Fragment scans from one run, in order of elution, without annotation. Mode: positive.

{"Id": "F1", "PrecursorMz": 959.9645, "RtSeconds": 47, "productMz": [249.988, 404.964, 417.676, 477.145, 527.170, 617.999, 712.099, 741.641, 759.686, 793.165, 907.184, 923.024, 957.985, 959.962], "intensity": [31, 27, 27, 24, 38, 41, 27, 28, 32, 24, 29, 25, 51, 100]}

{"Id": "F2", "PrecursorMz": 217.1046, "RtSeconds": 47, "productMz": [113.063, 129.996, 137.029, 142.978, 144.085, 152.072, 166.040, 184.078, 186.025, 188.211, 194.063, 198.116, 207.017, 217.104], "intensity": [10, 12, 11, 11, 12, 13, 11, 10, 12, 12, 15, 11, 12, 100]}

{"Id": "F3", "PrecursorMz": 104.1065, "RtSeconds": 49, "productMz": [87.042, 104.107], "intensity": [10, 100]}

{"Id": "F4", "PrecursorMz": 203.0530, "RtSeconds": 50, "productMz": [87.042, 101.094, 102.058, 102.090, 106.090, 143.123, 145.052, 155.044, 156.141, 169.087, 182.047, 185.110, 188.110, 203.053], "intensity": [10, 12, 10, 12, 11, 10, 10, 11, 11, 15, 14, 10, 11, 100]}

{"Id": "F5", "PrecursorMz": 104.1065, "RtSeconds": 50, "productMz": [99.529, 104.107], "intensity": [15, 100]}

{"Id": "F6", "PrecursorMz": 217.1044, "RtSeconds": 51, "productMz": [95.053, 140.031, 141.093, 155.125, 156.075, 157.091, 167.066, 171.117, 181.125, 183.101, 189.063, 194.082, 199.098, 217.104], "intensity": [12, 13, 15, 15, 13, 13, 12, 12, 12, 16, 12, 13, 23, 100]}

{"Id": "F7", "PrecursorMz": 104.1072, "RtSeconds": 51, "productMz": [95.047, 99.527, 101.529, 104.107], "intensity": [10, 14, 15, 100]}

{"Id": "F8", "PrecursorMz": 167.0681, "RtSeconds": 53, "productMz": [105.067, 107.048, 109.063, 116.969, 120.084, 121.105, 125.059, 125.986, 139.115, 141.054, 149.060, 149.967, 154.072, 167.070], "intensity": [29, 29, 51, 41, 40, 41, 37, 41, 33, 100, 36, 49, 41, 66]}

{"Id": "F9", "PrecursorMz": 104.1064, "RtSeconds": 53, "productMz": [79.016, 101.527, 104.107], "intensity": [16, 19, 100]}

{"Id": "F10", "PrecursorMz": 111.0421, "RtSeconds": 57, "productMz": [88.020, 91.005, 95.014, 109.076, 111.046], "intensity": [15, 4, 18, 5, 100]}

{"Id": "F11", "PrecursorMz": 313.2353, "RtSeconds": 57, "productMz": [95.053, 95.088, 115.075, 130.077, 159.127, 166.063, 182.033, 183.097, 195.099, 200.102, 223.051, 229.056, 291.082, 313.234], "intensity": [15, 14, 15, 14, 17, 18, 15, 28, 16, 15, 15, 15, 18, 100]}

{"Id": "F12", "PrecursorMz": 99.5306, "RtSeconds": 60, "productMz": [80.991], "intensity": [100]}

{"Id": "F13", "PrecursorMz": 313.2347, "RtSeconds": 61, "productMz": [91.055, 103.041, 137.099, 153.173, 157.086, 162.012, 163.056, 183.068, 183.094, 222.060, 226.033, 245.099, 311.236, 313.237], "intensity": [22, 22, 22, 32, 23, 23, 21, 24, 56, 29, 25, 21, 21, 100]}

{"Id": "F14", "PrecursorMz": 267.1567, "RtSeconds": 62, "productMz": [85.071, 109.109, 135.107, 149.104, 155.041, 159.082, 169.107, 171.116, 209.117, 243.124, 246.149, 249.111, 249.147, 267.157], "intensity": [6, 6, 6, 6, 5, 7, 6, 9, 12, 7, 6, 13, 11, 100]}

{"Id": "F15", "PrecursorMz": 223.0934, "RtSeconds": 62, "productMz": [100.076, 107.087, 125.097, 143.035, 147.100, 157.060, 181.084, 182.068, 183.060, 203.063, 206.060, 207.098, 207.137, 223.092], "intensity": [37, 39, 42, 44, 37, 47, 50, 36, 41, 40, 36, 61, 44, 100]}

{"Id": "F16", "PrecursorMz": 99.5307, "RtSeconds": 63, "productMz": [94.108], "intensity": [100]}

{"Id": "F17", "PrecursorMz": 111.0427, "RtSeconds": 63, "productMz": [76.007, 83.085, 87.007, 96.011, 111.044], "intensity": [1, 15, 14, 14, 100]}

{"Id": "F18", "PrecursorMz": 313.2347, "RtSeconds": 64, "productMz": [115.112, 131.027, 135.088, 157.086, 161.064, 174.034, 180.089, 181.083, 185.091, 188.026, 222.120, 245.115, 294.182, 313.234], "intensity": [25, 26, 25, 44, 25, 28, 35, 27, 30, 28, 25, 27, 26, 100]}

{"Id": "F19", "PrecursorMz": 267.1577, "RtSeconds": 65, "productMz": [109.097, 118.068, 156.140, 171.039, 186.131, 189.058, 201.096, 209.118, 219.093, 231.135, 249.110, 249.147, 251.203, 267.156], "intensity": [13, 7, 8, 7, 7, 8, 7, 7, 7, 8, 10, 11, 7, 100]}

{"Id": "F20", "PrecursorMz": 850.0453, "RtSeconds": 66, "productMz": [256.964, 311.959, 325.118, 369.045, 428.134, 531.953, 557.030, 619.656, 658.965, 675.977, 808.000, 809.001, 847.935, 850.050], "intensity": [30, 27, 33, 25, 28, 26, 34, 27, 26, 37, 100, 44, 26, 53]}

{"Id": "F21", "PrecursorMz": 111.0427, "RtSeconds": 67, "productMz": [79.018, 87.002, 99.012, 111.041], "intensity": [78, 100, 93, 80]}

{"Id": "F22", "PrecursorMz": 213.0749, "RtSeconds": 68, "productMz": [98.061, 123.081, 128.985, 139.040, 151.035, 153.055, 157.050, 167.071, 177.050, 179.064, 184.045, 187.002, 195.060, 195.124], "intensity": [66, 78, 60, 62, 96, 88, 88, 62, 66, 67, 73, 63, 74, 100]}

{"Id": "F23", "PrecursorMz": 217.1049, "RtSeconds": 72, "productMz": [101.060, 111.044, 114.088, 124.109, 153.092, 155.106, 157.052, 157.087, 177.007, 187.059, 194.953, 198.086, 204.064, 217.106], "intensity": [11, 11, 9, 9, 10, 12, 10, 18, 10, 9, 11, 9, 12, 100]}

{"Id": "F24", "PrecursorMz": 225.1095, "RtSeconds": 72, "productMz": [99.046, 109.028, 127.111, 149.130, 155.073, 169.131, 186.046, 191.143, 202.067, 204.047, 204.073, 207.136, 209.152, 225.110], "intensity": [19, 18, 19, 24, 20, 19, 17, 25, 21, 17, 17, 21, 41, 100]}

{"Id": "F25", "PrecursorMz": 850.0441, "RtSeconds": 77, "productMz": [195.005, 225.149, 245.934, 249.150, 280.974, 288.002, 301.114, 310.090, 552.029, 553.165, 676.988, 807.994, 809.007, 850.040], "intensity": [20, 28, 23, 17, 17, 18, 18, 17, 19, 18, 18, 100, 21, 60]}

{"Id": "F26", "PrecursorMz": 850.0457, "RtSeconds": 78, "productMz": [182.076, 229.971, 230.928, 281.104, 282.950, 313.133, 317.932, 449.151, 495.054, 655.965, 704.617, 807.997, 809.002, 850.039], "intensity": [25, 28, 32, 30, 26, 30, 28, 26, 26, 32, 28, 98, 49, 100]}

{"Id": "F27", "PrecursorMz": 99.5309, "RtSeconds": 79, "productMz": [96.530], "intensity": [100]}

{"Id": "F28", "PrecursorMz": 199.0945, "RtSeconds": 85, "productMz": [87.046, 99.043, 114.086, 123.084, 158.011, 164.073, 175.066, 175.985, 176.056, 179.084, 181.122, 182.090, 189.134, 199.097], "intensity": [54, 100, 50, 56, 52, 48, 57, 53, 47, 47, 78, 50, 60, 90]}

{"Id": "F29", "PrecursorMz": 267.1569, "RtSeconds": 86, "productMz": [85.102, 98.061, 127.155, 131.088, 153.055, 167.068, 177.063, 179.085, 185.112, 205.119, 249.046, 249.107, 249.147, 267.157], "intensity": [14, 12, 14, 14, 13, 13, 14, 12, 13, 16, 13, 26, 12, 100]}

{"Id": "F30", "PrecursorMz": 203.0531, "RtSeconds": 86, "productMz": [97.068, 97.101, 143.058, 143.106, 146.058, 164.004, 165.070, 168.036, 184.064, 185.107, 187.099, 194.129, 201.110, 203.053], "intensity": [22, 23, 23, 25, 25, 27, 29, 23, 25, 23, 29, 26, 23, 100]}

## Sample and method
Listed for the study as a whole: Homo sapiens, environmental samples
Instrument: maXis
Preparation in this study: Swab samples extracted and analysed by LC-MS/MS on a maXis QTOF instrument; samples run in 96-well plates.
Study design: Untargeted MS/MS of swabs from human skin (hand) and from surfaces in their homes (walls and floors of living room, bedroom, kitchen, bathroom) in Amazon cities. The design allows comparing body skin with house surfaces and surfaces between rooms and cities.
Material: house floor surface
Dataset: Amazon skin and environmental samples
